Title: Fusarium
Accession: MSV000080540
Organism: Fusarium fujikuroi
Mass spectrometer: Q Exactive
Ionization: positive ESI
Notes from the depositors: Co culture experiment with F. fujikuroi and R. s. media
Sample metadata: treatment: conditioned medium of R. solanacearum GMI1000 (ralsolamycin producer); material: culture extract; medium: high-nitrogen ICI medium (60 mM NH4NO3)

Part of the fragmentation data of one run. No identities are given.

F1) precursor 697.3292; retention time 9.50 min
mz <- c(156.0788, 302.1370, 337.2520, 402.1886, 403.1924, 418.1836, 419.1871, 436.1959, 563.2709, 597.2775, 598.2814, 625.2738, 626.2767, 697.3306)
i <- c(1, 2, 2, 21, 5, 6, 2, 3, 2, 18, 6, 3, 1, 100)

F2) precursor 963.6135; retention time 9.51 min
mz <- c(84.0816, 282.2794, 283.2831, 300.2900, 301.2932, 318.3006, 319.3039, 414.3003, 415.3032)
i <- c(11, 30, 5, 41, 8, 100, 19, 17, 6)

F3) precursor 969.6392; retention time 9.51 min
mz <- c(76.0403, 215.1797, 321.2581, 339.2686, 340.2714, 414.3004, 415.3038)
i <- c(5, 4, 9, 23, 5, 100, 30)

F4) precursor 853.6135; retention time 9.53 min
mz <- c(60.0455, 282.2794, 300.2900, 301.2937, 318.3007, 319.3040)
i <- c(34, 15, 25, 5, 100, 20)

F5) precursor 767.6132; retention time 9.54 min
mz <- c(60.0455, 135.0809, 227.0834, 282.2794, 300.2901, 301.2933, 318.3007, 319.3040)
i <- c(38, 12, 5, 14, 26, 5, 100, 21)

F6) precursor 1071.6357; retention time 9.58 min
mz <- c(76.0403, 158.0813, 209.1329, 213.1638, 227.1433, 319.2424, 320.2457, 337.2527, 338.2561, 412.2848, 413.2879)
i <- c(5, 6, 7, 4, 9, 21, 6, 58, 14, 100, 27)

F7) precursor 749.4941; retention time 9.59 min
mz <- c(60.0455, 282.2797, 283.2836, 300.2902, 301.2935, 318.3008, 319.3041)
i <- c(79, 25, 5, 39, 7, 100, 20)

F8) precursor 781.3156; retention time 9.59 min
mz <- c(75.0273, 105.0375, 135.0809, 136.0842, 173.0964, 191.1071, 227.0834, 228.0869, 229.0804, 325.1801, 511.2249)
i <- c(5, 5, 100, 7, 11, 15, 44, 5, 8, 11, 10)

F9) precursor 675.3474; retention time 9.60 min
mz <- c(134.0969, 135.1003, 234.1490, 262.1439)
i <- c(100, 9, 16, 18)

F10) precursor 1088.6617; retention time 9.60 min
mz <- c(319.2422, 337.2528, 338.2561, 412.2848, 413.2880, 430.2950, 500.3010)
i <- c(11, 37, 8, 100, 29, 7, 8)

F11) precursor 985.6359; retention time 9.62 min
mz <- c(76.0403, 158.0815, 209.1331, 213.1642, 227.1434, 319.2424, 320.2470, 337.2529, 338.2561, 339.2678, 412.2848, 413.2882, 414.3001, 415.3036)
i <- c(9, 7, 6, 5, 9, 21, 5, 56, 14, 11, 100, 29, 47, 12)

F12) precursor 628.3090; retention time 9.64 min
mz <- c(135.0809, 355.2631, 452.2772, 453.2807, 540.2906, 542.3458)
i <- c(5, 4, 100, 30, 8, 26)

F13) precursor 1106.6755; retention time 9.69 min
mz <- c(319.2422, 337.2531, 338.2564, 412.2848, 413.2880, 430.2950, 470.2880, 484.3029, 498.3584, 500.3024)
i <- c(11, 37, 10, 100, 29, 6, 14, 5, 4, 6)

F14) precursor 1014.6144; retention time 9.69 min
mz <- c(76.0404, 158.0815, 209.1333, 227.1430, 319.2426, 320.2468, 337.2529, 338.2563, 339.2920, 369.0609, 412.2847, 413.2882, 414.2932)
i <- c(7, 9, 9, 10, 26, 8, 61, 18, 11, 7, 100, 35, 6)

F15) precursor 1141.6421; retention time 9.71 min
mz <- c(158.0812, 209.1329, 213.1643, 227.1434, 319.2419, 320.2484, 337.2528, 338.2563, 412.2849, 413.2881, 470.2881, 502.2218)
i <- c(9, 11, 6, 10, 27, 6, 68, 14, 100, 29, 11, 7)

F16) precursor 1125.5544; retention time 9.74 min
mz <- c(337.2520, 412.2846, 465.1961, 466.2036, 470.2883, 483.2069, 484.2133, 485.2166, 501.2224, 502.2248, 503.2281, 504.2243)
i <- c(5, 10, 6, 14, 6, 20, 23, 6, 11, 100, 28, 11)

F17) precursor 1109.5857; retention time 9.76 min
mz <- c(337.2526, 338.2561, 412.2846, 413.2882, 414.2916, 470.2878, 471.2916, 484.3032, 486.2546, 487.2571, 502.2268, 504.2643, 505.2683, 574.2767)
i <- c(10, 7, 26, 20, 5, 28, 6, 6, 100, 28, 5, 25, 6, 13)

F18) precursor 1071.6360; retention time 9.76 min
mz <- c(76.0403, 158.0813, 209.1329, 227.1432, 319.2423, 320.2458, 337.2527, 338.2559, 412.2846, 413.2879)
i <- c(6, 6, 8, 9, 23, 5, 57, 15, 100, 28)

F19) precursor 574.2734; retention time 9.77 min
mz <- c(135.0809, 227.0836, 337.2535, 338.2565, 412.2847, 413.2880, 414.2917, 470.2874, 486.2549, 487.2547, 488.2566, 504.2634, 505.2673)
i <- c(5, 8, 5, 9, 5, 17, 6, 30, 100, 30, 5, 23, 7)

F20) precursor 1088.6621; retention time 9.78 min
mz <- c(319.2422, 337.2527, 338.2560, 412.2847, 413.2879, 430.2953, 500.3009)
i <- c(10, 36, 9, 100, 28, 6, 8)

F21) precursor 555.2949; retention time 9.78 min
mz <- c(158.0813, 209.1329, 227.0834, 227.1430, 319.2423, 320.2459, 337.2528, 338.2560, 339.2598, 412.2847, 413.2880, 414.2912, 486.2534, 500.3012)
i <- c(6, 6, 4, 8, 17, 9, 55, 27, 5, 100, 63, 13, 5, 4)

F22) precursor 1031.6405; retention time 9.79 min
mz <- c(209.1322, 319.2429, 337.2530, 338.2569, 412.2847, 413.2880, 430.2932, 470.2884, 500.2991)
i <- c(4, 11, 36, 10, 100, 34, 5, 11, 6)

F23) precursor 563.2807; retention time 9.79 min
mz <- c(158.0812, 209.1326, 227.1434, 319.2422, 337.2527, 338.2561, 412.2848, 413.2878, 466.2039, 484.2144, 502.2249, 503.2275, 504.2247, 505.2236)
i <- c(8, 10, 13, 26, 58, 14, 99, 25, 21, 26, 100, 33, 27, 29)

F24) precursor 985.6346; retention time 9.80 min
mz <- c(76.0404, 158.0813, 209.1328, 213.1641, 227.1431, 319.2425, 337.2527, 338.2565, 339.2685, 412.2848, 413.2877, 414.3000, 415.3031, 470.2876)
i <- c(8, 7, 6, 5, 9, 22, 56, 14, 10, 100, 29, 48, 13, 5)

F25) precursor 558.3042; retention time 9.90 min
mz <- c(135.0808, 227.0834, 228.0869, 229.0803, 470.2880, 471.2912)
i <- c(6, 14, 5, 13, 100, 32)

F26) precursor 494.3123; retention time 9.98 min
mz <- c(245.1534, 317.2288, 335.2370, 336.2406, 337.2520, 353.2475, 354.2493, 355.2630, 371.2580, 372.2617, 373.2731, 441.2620, 442.2650, 443.2762)
i <- c(7, 6, 36, 9, 9, 80, 22, 100, 30, 8, 7, 11, 4, 6)

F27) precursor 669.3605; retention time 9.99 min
mz <- c(76.0403, 134.0971, 158.0813, 209.1331, 213.1640, 227.1434, 227.1783, 319.2422, 320.2461, 337.2528, 338.2563, 355.2628, 412.2847, 413.2880)
i <- c(12, 5, 13, 12, 9, 16, 6, 38, 9, 90, 25, 5, 100, 31)

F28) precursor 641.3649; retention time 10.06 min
mz <- c(76.0403, 135.0807, 158.0813, 209.1331, 227.1432, 319.2427, 320.2457, 337.2528, 338.2563, 355.2622, 412.2847, 413.2881, 466.3311, 554.3477)
i <- c(9, 7, 8, 11, 13, 27, 8, 83, 20, 14, 100, 26, 9, 10)

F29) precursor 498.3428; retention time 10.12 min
mz <- c(135.0809, 213.1639, 227.0835, 227.1429, 229.0806, 245.1535, 319.2426, 337.2529, 355.2632, 356.2665, 357.2698, 373.2738, 411.2504, 412.2868)
i <- c(5, 4, 26, 4, 4, 5, 7, 12, 100, 39, 6, 6, 8, 6)

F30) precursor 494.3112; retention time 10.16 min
mz <- c(213.1641, 245.1535, 317.2279, 335.2371, 336.2406, 337.2520, 353.2476, 354.2498, 355.2631, 371.2582, 372.2612, 441.2637, 442.2669, 443.2785)
i <- c(4, 7, 7, 42, 12, 10, 86, 25, 100, 28, 8, 15, 4, 7)

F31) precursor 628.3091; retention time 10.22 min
mz <- c(452.2772, 453.2805, 454.2831, 540.2910, 542.3456)
i <- c(100, 31, 4, 7, 64)

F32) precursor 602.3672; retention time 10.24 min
mz <- c(355.2634, 356.2655, 470.2888, 542.3454, 543.3486, 544.3510, 602.3666)
i <- c(14, 4, 7, 100, 35, 5, 96)

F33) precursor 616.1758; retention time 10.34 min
mz <- c(135.0809, 173.0962, 175.1236, 209.1180, 227.0835, 355.2628, 526.3503, 528.3303, 529.3251, 557.1641, 558.1671, 614.1836, 614.2988, 616.1770)
i <- c(5, 4, 2, 2, 2, 2, 2, 10, 6, 39, 13, 2, 2, 100)

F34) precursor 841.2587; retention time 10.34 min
mz <- c(375.0477, 376.0510, 453.2248, 454.2300, 489.2015, 490.2050, 491.1998)
i <- c(40, 6, 35, 8, 100, 27, 24)

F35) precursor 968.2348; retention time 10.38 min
mz <- c(411.2504, 412.2527, 413.2658, 414.2688, 453.2245, 489.2014, 490.2041, 491.1992, 492.2026, 557.1639, 616.1768, 617.1796, 618.1827)
i <- c(8, 6, 24, 6, 11, 37, 15, 27, 5, 9, 100, 43, 7)

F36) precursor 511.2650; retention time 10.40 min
mz <- c(135.0807, 173.0962, 177.0913, 178.0946, 227.0836, 254.1023, 299.2012, 335.2381, 353.2475, 355.2631, 361.1645, 362.1671, 371.2581, 433.2236)
i <- c(10, 5, 100, 11, 9, 22, 5, 8, 21, 8, 23, 6, 8, 8)

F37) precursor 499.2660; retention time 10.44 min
mz <- c(213.1279, 227.0834, 319.2421, 337.2526, 355.2631, 356.2664, 357.2697, 411.2505, 412.2521, 413.2646, 427.3211, 428.3244, 429.2615, 445.3313)
i <- c(6, 15, 6, 16, 24, 26, 8, 100, 28, 20, 29, 10, 9, 11)

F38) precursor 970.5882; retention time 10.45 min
mz <- c(335.2371, 353.2475, 354.2509, 355.2629, 371.2581, 372.2608, 441.2634, 442.2669, 459.2738, 496.1938, 503.3357, 616.1768, 617.1795, 618.1832)
i <- c(31, 100, 26, 22, 57, 15, 33, 11, 20, 14, 10, 35, 50, 13)

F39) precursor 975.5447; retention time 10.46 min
mz <- c(337.2516, 355.2631, 356.2669, 411.2505, 412.2531, 413.2649, 427.3213, 428.3230, 429.2608, 445.3314, 496.1936, 497.1969, 499.2666, 500.2709)
i <- c(9, 33, 12, 100, 24, 16, 28, 9, 9, 19, 12, 5, 35, 9)

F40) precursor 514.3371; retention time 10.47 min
mz <- c(69.0709, 135.0808, 136.0841, 245.1536, 319.2433, 337.2527, 355.2632, 356.2664, 396.1906, 443.2779)
i <- c(5, 13, 7, 4, 4, 5, 81, 23, 100, 6)

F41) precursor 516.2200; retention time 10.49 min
mz <- c(355.2632, 356.2664, 396.1907, 397.1941)
i <- c(18, 10, 100, 27)

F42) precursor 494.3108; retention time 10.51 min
mz <- c(135.0809, 136.0842, 245.1538, 317.2291, 335.2371, 336.2404, 337.2511, 353.2476, 354.2510, 355.2631, 361.1645, 371.2581, 372.2617, 441.2632)
i <- c(95, 10, 7, 6, 47, 15, 7, 100, 31, 91, 17, 30, 9, 16)

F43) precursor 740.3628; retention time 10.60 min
mz <- c(347.1924, 407.1685, 425.2040, 426.2409, 440.2154, 449.2162, 466.2318, 468.2110, 509.2372, 552.2913, 580.2855, 638.2945, 710.3517, 740.3534)
i <- c(21, 100, 19, 28, 44, 59, 39, 47, 36, 28, 34, 32, 38, 40)

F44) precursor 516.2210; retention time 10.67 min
mz <- c(355.2633, 356.2667, 396.1907, 397.1941, 470.0998)
i <- c(16, 8, 100, 25, 5)

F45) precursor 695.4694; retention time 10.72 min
mz <- c(86.0972, 181.1337, 185.1652, 209.1288, 210.1323, 213.1600, 294.2182, 322.2126, 323.2159, 326.2439, 393.2862, 394.2914, 421.2807, 422.2845)
i <- c(26, 25, 10, 85, 10, 16, 9, 100, 20, 5, 24, 6, 55, 14)

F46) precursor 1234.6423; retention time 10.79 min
mz <- c(119.0734, 134.0969, 135.1004, 216.1385, 244.1332, 262.1438, 395.2327)
i <- c(5, 100, 6, 9, 9, 17, 13)

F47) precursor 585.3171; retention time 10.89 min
mz <- c(134.0969, 135.1003, 204.1387, 205.1420, 232.1332, 355.2633, 356.2670)
i <- c(100, 10, 41, 6, 25, 32, 11)

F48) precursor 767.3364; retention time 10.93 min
mz <- c(95.0864, 135.0809, 173.0967, 209.1165, 337.2534, 341.3054, 376.2595, 377.2631, 402.1884, 627.5375, 667.2835, 679.3184, 680.3267, 767.3359)
i <- c(5, 12, 5, 6, 7, 8, 100, 7, 16, 5, 12, 13, 5, 64)

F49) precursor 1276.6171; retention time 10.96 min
mz <- c(119.0736, 134.0969, 135.1004, 216.1385, 244.1333, 262.1437, 395.2332)
i <- c(4, 100, 8, 11, 9, 16, 12)

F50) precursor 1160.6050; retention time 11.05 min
mz <- c(134.0970, 135.1002, 216.1385, 244.1331, 262.1438, 395.2328)
i <- c(100, 8, 9, 9, 16, 13)

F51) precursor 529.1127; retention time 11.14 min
mz <- c(121.0652, 134.0968, 355.2634, 389.3053, 484.1154, 485.1190, 486.1221)
i <- c(12, 5, 7, 8, 100, 34, 6)

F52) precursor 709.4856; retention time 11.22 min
mz <- c(86.0973, 181.1338, 185.1652, 209.1289, 210.1324, 213.1600, 294.2180, 322.2128, 323.2159, 326.2439, 393.2860, 394.2905, 421.2809, 422.2839)
i <- c(23, 21, 10, 78, 8, 17, 8, 100, 19, 6, 29, 5, 60, 15)

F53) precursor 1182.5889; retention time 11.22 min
mz <- c(302.1368, 563.2751, 742.3552, 743.3565, 824.4142, 890.4093, 891.4079, 919.4403, 989.4725, 990.4754, 1003.4911, 1021.5028, 1022.5068, 1182.5874)
i <- c(3, 4, 14, 6, 3, 7, 4, 3, 3, 3, 4, 11, 7, 100)

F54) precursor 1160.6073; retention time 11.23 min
mz <- c(134.0973, 135.1003, 216.1385, 244.1332, 262.1439, 395.2330)
i <- c(100, 8, 9, 9, 17, 13)

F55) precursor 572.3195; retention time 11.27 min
mz <- c(84.0816, 135.0808, 152.0344, 173.0964, 213.1277, 227.0834, 229.0801, 239.1066, 355.2631, 395.2557, 396.2583, 484.3035, 485.3083, 486.3125)
i <- c(6, 5, 4, 6, 19, 15, 5, 7, 4, 22, 7, 100, 35, 4)

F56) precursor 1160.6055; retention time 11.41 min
mz <- c(134.0970, 135.1003, 216.1386, 244.1331, 262.1440, 395.2329)
i <- c(100, 8, 9, 10, 17, 13)

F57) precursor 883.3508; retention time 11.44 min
mz <- c(383.0762, 405.0580, 406.0615, 413.2663, 414.2679)
i <- c(9, 100, 19, 44, 10)

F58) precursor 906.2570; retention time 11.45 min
mz <- c(267.1353, 335.1254, 360.1051, 383.0757, 405.0577, 418.1618, 436.1724, 524.1893, 525.1921)
i <- c(7, 17, 21, 43, 16, 4, 7, 100, 30)

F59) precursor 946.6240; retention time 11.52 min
mz <- c(337.2526, 355.2633, 356.2666, 373.2739, 415.2845, 443.2804)
i <- c(5, 100, 24, 13, 6, 4)

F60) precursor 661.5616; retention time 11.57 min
mz <- c(135.0809, 173.0962, 268.2999, 269.3044, 286.3105, 287.3143, 376.2596, 377.2627)
i <- c(5, 4, 100, 18, 65, 14, 52, 13)

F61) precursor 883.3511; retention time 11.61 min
mz <- c(405.0580, 406.0609, 413.2662, 414.2693)
i <- c(100, 19, 46, 13)

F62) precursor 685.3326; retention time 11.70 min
mz <- c(134.0969, 135.1002, 234.1488, 262.1437, 598.3334)
i <- c(100, 10, 15, 13, 11)

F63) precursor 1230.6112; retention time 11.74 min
mz <- c(134.0969, 135.1005, 216.1387, 244.1331, 262.1436, 395.2325)
i <- c(100, 7, 8, 8, 13, 10)

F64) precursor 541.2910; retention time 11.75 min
mz <- c(134.0969, 135.1002, 227.0831, 234.1488, 262.1438, 356.2667, 454.2924, 455.2950, 483.2480)
i <- c(100, 10, 4, 13, 11, 5, 33, 7, 5)

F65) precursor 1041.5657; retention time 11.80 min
mz <- c(319.2420, 337.2523, 402.1887, 403.1920, 412.2847, 563.2728, 564.2761)
i <- c(5, 9, 100, 21, 16, 26, 8)

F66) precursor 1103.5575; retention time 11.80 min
mz <- c(402.1886, 403.1918, 563.2725, 564.2767)
i <- c(100, 20, 16, 5)

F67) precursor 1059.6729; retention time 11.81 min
mz <- c(319.2424, 337.2526, 338.2559, 402.1880, 403.1923, 412.2846, 413.2884, 430.2956, 528.3326, 581.2034)
i <- c(11, 38, 9, 19, 5, 100, 27, 6, 7, 6)

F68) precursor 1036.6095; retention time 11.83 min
mz <- c(132.9878, 134.0969, 135.1004, 234.1488, 262.1439, 263.1474, 402.1894, 413.2660, 488.2672, 523.2683, 558.3787, 559.2032)
i <- c(8, 85, 7, 34, 100, 13, 16, 8, 4, 5, 12, 8)

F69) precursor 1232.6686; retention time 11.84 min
mz <- c(134.0970, 135.1003, 216.1384, 244.1333, 262.1439, 395.2329)
i <- c(100, 11, 9, 9, 14, 10)

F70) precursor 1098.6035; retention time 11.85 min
mz <- c(134.0970, 135.1005, 234.1488, 235.1519, 262.1438, 263.1472, 402.1886, 403.1918, 563.2729, 564.2786)
i <- c(100, 8, 36, 5, 88, 14, 76, 14, 15, 6)

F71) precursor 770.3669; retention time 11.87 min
mz <- c(135.0809, 136.0842, 173.0963, 191.1063, 227.0835, 228.0870, 229.0805, 283.1541, 325.1801, 326.1819, 341.3050, 511.2248, 512.2292, 513.2241)
i <- c(100, 9, 16, 5, 72, 7, 12, 25, 27, 5, 5, 23, 8, 5)

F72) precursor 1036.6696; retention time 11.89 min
mz <- c(132.9877, 134.0968, 234.1488, 262.1437, 413.2662, 558.3766, 559.3799)
i <- c(5, 11, 5, 13, 8, 100, 33)

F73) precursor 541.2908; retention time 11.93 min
mz <- c(134.0970, 135.1003, 234.1491, 262.1439, 454.2928, 455.2919)
i <- c(100, 9, 12, 11, 15, 4)

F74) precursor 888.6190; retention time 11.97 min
mz <- c(337.2525, 355.2633, 356.2666, 373.2737, 443.2792, 444.2828)
i <- c(6, 100, 24, 11, 18, 5)

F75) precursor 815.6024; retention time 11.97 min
mz <- c(184.0737, 213.1637, 227.1434, 259.1693, 319.2422, 337.2527, 369.2788, 370.2822, 387.2892, 388.2924)
i <- c(20, 4, 5, 4, 7, 14, 100, 28, 15, 4)

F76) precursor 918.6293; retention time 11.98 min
mz <- c(337.2528, 355.2633, 356.2667, 369.2790, 370.2824, 373.2740, 387.2892, 443.2791, 444.2822)
i <- c(8, 100, 26, 16, 5, 13, 7, 19, 6)

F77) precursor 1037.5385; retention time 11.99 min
mz <- c(80.9488, 132.9878, 134.0969, 413.2661, 414.2635, 435.2489, 501.2826, 523.2678, 524.2714, 558.3767, 559.2032, 559.3798, 560.2067, 561.2023)
i <- c(18, 80, 10, 63, 13, 27, 15, 33, 9, 100, 48, 41, 15, 9)

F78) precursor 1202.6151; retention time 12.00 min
mz <- c(134.0970, 135.1003, 216.1388, 244.1333, 262.1441, 395.2330)
i <- c(100, 8, 10, 9, 14, 10)

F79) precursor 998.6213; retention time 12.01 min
mz <- c(76.0403, 158.0813, 201.1639, 215.1797, 229.1590, 304.1907, 321.2578, 339.2681, 340.2718, 355.2632, 413.2662, 414.3020, 415.3047, 518.2598)
i <- c(8, 6, 6, 7, 4, 4, 12, 30, 7, 13, 32, 100, 29, 5)

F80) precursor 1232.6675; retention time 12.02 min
mz <- c(134.0972, 135.1003, 216.1385, 244.1333, 262.1438, 395.2330)
i <- c(100, 9, 9, 9, 15, 11)

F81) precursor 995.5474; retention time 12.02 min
mz <- c(355.2630, 356.2668, 357.2703, 413.2664, 429.2398, 430.2435, 444.2818, 447.2421, 448.2452, 465.2527, 517.2562, 518.2595, 819.5096, 820.5139)
i <- c(37, 30, 9, 39, 94, 23, 6, 32, 9, 20, 100, 31, 19, 11)

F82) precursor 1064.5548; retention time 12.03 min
mz <- c(107.9674, 132.9877, 355.2632, 413.2661, 414.2691, 431.2768, 454.2945, 466.1960, 467.2003, 498.3184, 501.2821, 502.2849, 586.2596, 587.2641)
i <- c(5, 11, 9, 100, 26, 6, 4, 20, 5, 5, 27, 9, 10, 5)

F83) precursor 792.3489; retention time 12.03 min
mz <- c(240.1358, 728.3512, 729.3543, 730.3573)
i <- c(14, 100, 46, 9)

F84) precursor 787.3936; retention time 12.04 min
mz <- c(134.0969, 166.0864, 180.1020, 216.1386, 234.1490, 244.1333, 245.1366, 248.0949, 262.1439, 263.1467, 280.1547, 357.2789, 358.2824, 362.1962)
i <- c(63, 8, 6, 11, 15, 100, 16, 7, 43, 6, 9, 37, 16, 11)

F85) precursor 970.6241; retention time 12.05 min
mz <- c(76.0404, 215.1796, 321.2580, 339.2681, 340.2714, 355.2632, 414.3003, 415.3035)
i <- c(5, 4, 10, 23, 6, 9, 100, 29)

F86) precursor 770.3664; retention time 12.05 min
mz <- c(134.0969, 135.1003, 156.1018, 166.0867, 180.1021, 216.1385, 234.1488, 244.1333, 245.1364, 248.0954, 262.1439, 263.1468, 280.1549, 362.1962)
i <- c(87, 7, 5, 9, 12, 12, 15, 100, 15, 6, 33, 6, 6, 14)

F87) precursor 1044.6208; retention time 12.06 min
mz <- c(319.2414, 337.2533, 353.2473, 355.2632, 356.2665, 402.1888, 403.1920, 443.2791)
i <- c(4, 9, 5, 100, 26, 5, 5, 13)

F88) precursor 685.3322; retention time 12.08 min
mz <- c(134.0970, 135.1003, 234.1488, 262.1440, 598.3336)
i <- c(100, 9, 13, 13, 8)

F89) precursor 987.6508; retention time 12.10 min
mz <- c(339.2682, 355.2628, 402.1892, 414.3004, 415.3038, 474.3218, 663.3263, 888.4226)
i <- c(12, 18, 6, 100, 30, 5, 5, 4)

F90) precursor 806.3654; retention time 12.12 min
mz <- c(240.1359, 742.3674, 743.3706, 744.3741)
i <- c(15, 100, 50, 10)

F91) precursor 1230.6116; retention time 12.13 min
mz <- c(134.0972, 135.1003, 216.1386, 244.1333, 262.1438, 395.2329)
i <- c(100, 6, 9, 8, 15, 11)
